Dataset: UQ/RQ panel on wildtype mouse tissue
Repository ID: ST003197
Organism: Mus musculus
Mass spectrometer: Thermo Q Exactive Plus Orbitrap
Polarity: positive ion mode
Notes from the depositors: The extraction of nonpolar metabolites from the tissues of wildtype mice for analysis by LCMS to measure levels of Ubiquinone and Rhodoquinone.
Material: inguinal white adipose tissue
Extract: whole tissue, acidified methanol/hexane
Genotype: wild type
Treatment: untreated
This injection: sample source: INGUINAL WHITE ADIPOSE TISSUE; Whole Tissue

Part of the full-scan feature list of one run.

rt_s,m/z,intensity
552,610.6,2.3e4
552,628.5,2.2e4
552,901.7,2.1e4
552,659.5,1.6e4
552,730.5,1.2e4
552,656.5,1.0e4
552,700.5,9.2e3
553,641.5,1.7e4
553,829.6,1.7e4
553,646.7,9.6e3
553,815.6,1.4e4
553,857.7,3.8e4
553,840.7,2.7e4
553,888.7,2.3e4
553,757.6,1.9e4
553,843.7,1.8e4
553,601.5,1.4e4
553,769.6,1.4e4
553,741.5,1.0e4
553,698.8,9.6e3
553,878.7,1.5e4
554,696.7,2.3e4
554,773.6,1.8e4
554,817.6,1.5e4
554,829.6,1.4e4
554,876.7,8.9e3
554,638.6,1.8e4
554,743.5,1.2e4
554,661.5,8.9e3
554,797.6,1.4e4
554,657.5,1.7e4
554,874.8,1.6e4
554,659.5,1.4e4
554,873.7,1.2e4
554,642.5,1.7e4
554,638.6,1.7e4
555,857.7,2.7e4
555,771.6,1.4e4
555,829.6,1.3e4
555,943.7,2.5e4
555,773.6,2.0e4
555,843.7,1.8e4
555,697.6,1.3e4
555,817.6,1.2e4
555,852.7,9.3e3
555,877.7,1.7e4
555,628.5,2.2e4
555,833.6,1.5e4
555,724.5,9.7e3
555,714.7,9.2e3
555,610.6,2.2e4
555,638.6,1.9e4
555,966.7,9.8e3
556,904.8,1.5e4
556,878.7,1.2e4
556,854.7,9.4e3
556,668.6,3.0e4
556,696.6,2.2e4
556,817.5,1.1e4
556,656.5,1.1e4
556,848.6,1.0e4
556,743.5,1.4e4
556,804.6,9.4e3
556,787.6,3.0e4
556,773.6,2.6e4
556,835.6,2.4e4
556,859.7,2.3e4
556,888.7,1.9e4
556,815.6,1.5e4
556,719.5,1.1e4
556,857.7,3.4e4
556,698.8,1.0e4
556,703.4,9.9e3
556,620.4,4.6e4
556,610.6,2.4e4
556,605.4,2.1e4
556,944.7,1.8e4
556,730.6,1.4e4
556,641.6,8.9e3
557,877.7,2.4e4
557,843.7,1.9e4
557,873.7,1.3e4
557,973.7,1.1e4
557,714.5,8.9e3
557,852.7,8.8e3
557,771.6,1.6e4
557,696.6,2.4e4
557,628.5,2.0e4
557,751.5,1.8e4
557,829.6,1.8e4
557,662.7,9.1e3
557,943.7,2.8e4
557,629.5,2.1e4
557,657.5,2.1e4
557,757.6,1.8e4
557,656.5,1.1e4
557,714.5,9.3e3
557,880.8,1.4e4
557,610.6,2.1e4
557,771.6,1.1e4
